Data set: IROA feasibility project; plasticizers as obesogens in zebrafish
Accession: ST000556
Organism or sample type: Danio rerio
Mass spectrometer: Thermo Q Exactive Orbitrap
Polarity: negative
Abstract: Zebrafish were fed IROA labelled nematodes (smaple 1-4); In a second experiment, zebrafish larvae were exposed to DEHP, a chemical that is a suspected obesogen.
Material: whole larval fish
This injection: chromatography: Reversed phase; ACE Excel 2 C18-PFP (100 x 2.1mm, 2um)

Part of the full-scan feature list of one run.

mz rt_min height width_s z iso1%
257.131 13.98 8.1e4 2 1 16
588.895 13.98 2.3e4 117 - -
307.194 14.00 2.7e4 4 1 17
291.159 14.01 4.3e4 3 1 20
92.007 14.04 7.7e4 68 - -
92.025 14.04 3.8e4 8 - -
269.213 14.04 2.9e4 3 1 16
207.139 14.07 2.1e4 3 - -
112.998 14.09 5.5e4 2 - -
92.025 14.13 3.9e4 5 - -
247.171 14.14 5.3e4 3 1 16
361.205 14.15 9.1e4 3 1 19
120.996 14.15 6.9e4 3 - -
269.213 14.16 3.0e4 3 1 19
299.260 14.16 6.3e4 5 1 20
83.036 14.16 2.0e4 137 - -
112.989 14.18 4.8e4 2 - -
90.999 14.18 2.3e4 7 - -
93.008 14.19 3.5e4 35 - -
271.228 14.19 8.3e4 3 1 17
92.025 14.20 4.4e4 9 - -
112.998 14.21 5.7e4 2 - -
239.059 14.22 6.6e4 27 - -
265.127 14.24 2.7e4 3 1 21
339.199 14.26 3.5e4 6 1 25
299.260 14.27 1.5e5 3 1 23
351.221 14.27 2.1e4 3 1 27
90.999 14.30 2.2e4 29 - -
269.213 14.31 3.2e4 3 1 17
299.260 14.35 1.2e5 3 1 19
112.989 14.37 4.4e4 2 - -
291.159 14.37 2.5e4 3 1 21
367.247 14.46 4.1e4 3 1 21
321.209 14.47 3.0e4 3 1 16
146.924 14.49 2.6e4 98 - -
286.943 14.50 4.1e4 2 1 15
269.213 14.52 3.4e4 2 1 13
91.030 14.53 2.7e4 98 - -
112.979 14.53 2.4e4 3 - -
92.025 14.55 4.9e4 3 - -
249.186 14.55 4.1e4 3 1 23
192.928 14.55 2.1e4 77 - -
92.007 14.56 6.8e4 26 - -
367.247 14.58 3.3e4 3 1 22
92.025 14.59 4.7e4 2 - -
277.145 14.60 6.4e4 3 1 20
295.228 14.61 4.0e4 3 1 24
459.163 14.64 2.2e4 4 1 31
136.909 14.66 2.6e4 134 - -
747.571 14.68 2.6e4 114 - -
92.025 14.70 5.2e4 4 - -
297.244 14.72 3.7e4 8 - -
91.030 14.72 2.8e4 18 - -
299.260 14.73 8.2e4 3 1 21
92.025 14.73 4.7e4 2 - -
297.186 14.76 3.0e4 2 1 23
92.025 14.77 5.0e4 6 - -
90.998 14.79 2.1e4 4 - -
269.213 14.81 3.6e4 3 1 17
223.028 14.82 1.6e5 3 - -
241.055 14.82 1.2e5 3 1 14
497.092 14.82 4.8e4 3 1 45
507.122 14.82 4.1e4 2 1 43
285.065 14.82 2.8e4 3 1 22
167.038 14.82 2.1e4 3 - -
166.040 14.82 3.0e4 3 1 10
224.027 14.82 2.8e4 3 - -
211.046 14.82 2.2e4 3 - -
345.185 14.84 6.1e4 2 1 27
311.201 14.84 7.2e4 3 1 31
258.916 14.85 2.9e4 290 - -
92.928 14.85 2.5e4 114 - -
297.244 14.86 2.1e4 3 1 22
92.025 14.87 5.3e4 3 - -
92.007 14.88 6.2e4 8 - -
180.900 14.88 4.2e4 167 - -
102.949 14.88 2.8e4 258 - -
299.260 14.89 3.5e4 3 1 17
739.510 14.92 4.1e4 28 - -
851.564 14.94 4.4e4 66 - -
92.025 14.95 5.7e4 6 - -
249.149 14.95 3.7e4 3 1 17
297.244 14.96 6.3e4 3 1 19
94.924 14.97 2.1e4 59 - -
747.506 14.99 2.7e4 11 - -
92.007 15.01 6.1e4 24 - -
738.510 15.02 8.6e4 29 - -
162.839 15.02 5.4e4 109 - -
758.049 15.03 4.4e4 3 1 43
741.059 15.03 2.3e4 3 1 59
92.025 15.05 6.5e4 4 - -
172.868 15.06 2.9e4 118 - -
170.871 15.07 4.3e4 124 - -
850.564 15.08 8.4e4 73 - -
746.513 15.08 7.5e4 27 1 42
297.244 15.08 5.9e4 3 1 21
299.260 15.08 2.8e4 3 1 24
271.228 15.09 7.9e4 3 1 20
92.025 15.11 5.8e4 2 - -
747.505 15.11 2.6e4 3 - -
160.842 15.12 5.8e4 100 - -
92.025 15.13 6.0e4 1 - -
269.213 15.13 4.9e4 3 1 19
344.280 15.18 2.7e4 3 1 23
334.252 15.18 2.2e4 2 1 19
92.025 15.19 5.9e4 3 - -
220.853 15.20 2.5e4 108 - -
264.161 15.20 2.5e4 3 - -
91.030 15.21 2.9e4 26 - -
297.244 15.23 2.3e4 3 1 20
611.160 15.23 5.9e4 4 1 36
764.524 15.23 5.0e4 29 - -
126.881 15.24 2.8e4 93 - -
765.527 15.25 2.5e4 27 - -
747.504 15.25 2.2e4 9 - -
92.025 15.27 6.9e4 5 - -
93.008 15.28 2.7e4 97 - -
112.989 15.29 4.5e4 2 - -
856.607 15.29 3.2e4 162 - -
299.259 15.32 2.1e4 4 1 13
91.030 15.35 2.7e4 9 - -
92.025 15.38 7.4e4 3 1 3
772.526 15.38 3.7e4 23 - -
92.007 15.43 5.8e4 15 - -
830.594 15.43 3.4e4 167 - -
112.989 15.43 4.1e4 2 - -
220.147 15.44 5.4e4 3 1 16
92.025 15.45 6.5e4 6 1 7
92.025 15.51 7.3e4 4 - -
774.527 15.51 4.0e4 75 - -
91.030 15.51 3.1e4 8 - -
92.025 15.61 7.7e4 5 - -
112.989 15.61 3.8e4 2 - -
92.025 15.62 7.4e4 2 - -
241.055 15.67 1.1e5 3 1 13
581.138 15.67 8.1e4 3 1 50
91.022 15.67 6.3e4 4 - -
92.007 15.67 5.5e4 7 - -
571.111 15.67 4.6e4 3 1 49
297.047 15.67 3.2e4 4 1 23
285.065 15.67 2.0e4 3 1 14
224.028 15.67 2.6e4 3 - -
92.928 15.68 2.8e4 35 - -
92.025 15.70 7.1e4 5 - -
327.233 15.73 6.0e4 3 1 27
163.063 15.73 2.3e4 3 - -
92.928 15.75 2.8e4 5 - -
92.025 15.75 8.9e4 5 1 5
89.024 15.75 4.0e4 107 - -
91.030 15.75 3.1e4 16 - -
227.202 15.79 1.1e5 3 1 15
295.189 15.79 4.1e4 3 1 14
92.928 15.81 4.4e4 17 - -
94.925 15.81 2.9e4 60 - -
92.025 15.84 7.9e4 3 - -
426.922 15.90 2.3e4 119 - -
92.025 15.91 8.4e4 3 - -
92.007 15.97 5.8e4 33 - -
801.545 15.98 2.7e4 96 - -
457.184 15.99 6.4e4 5 - -
91.030 15.99 2.9e4 8 - -
92.025 16.04 8.6e4 7 - -
92.025 16.07 8.0e4 4 - -
253.217 16.07 7.1e4 3 1 18
365.246 16.07 4.1e4 4 1 20
375.275 16.07 2.3e4 4 1 23
800.545 16.08 5.3e4 97 - -
91.030 16.13 3.2e4 7 - -
92.025 16.13 8.6e4 3 - -
121.052 16.13 2.2e4 2 - -
92.025 16.17 7.8e4 3 - -
386.197 16.18 6.4e4 3 1 25
523.155 16.22 3.8e4 5 1 28
279.233 16.22 5.2e4 3 1 19
124.052 16.23 3.0e4 4 - -
91.030 16.23 2.9e4 2 - -
133.052 16.24 2.4e4 32 - -
109.041 16.28 8.6e4 6 - -
163.063 16.28 3.5e4 1 - -
136.051 16.28 3.4e4 10 - -
132.057 16.28 3.4e4 3 - -
148.052 16.28 2.7e4 1 - -
157.052 16.28 2.7e4 10 - -
171.067 16.28 2.2e4 8 - -
159.067 16.28 2.2e4 6 - -
134.036 16.28 2.2e4 15 - -
92.007 16.31 5.5e4 11 - -
92.025 16.33 9.5e4 4 - -
91.030 16.33 3.1e4 8 - -
351.252 16.34 2.4e4 7 1 24
824.543 16.35 1.6e5 58 - -
283.263 16.35 1.2e5 8 1 20
92.025 16.37 8.9e4 3 - -
297.244 16.38 2.1e4 4 1 20
92.025 16.39 7.8e4 1 - -
92.025 16.41 8.3e4 2 - -
107.036 16.42 6.1e4 5 - -
110.036 16.42 3.7e4 15 - -
122.036 16.43 2.3e4 1 - -
92.928 16.43 2.8e4 25 - -
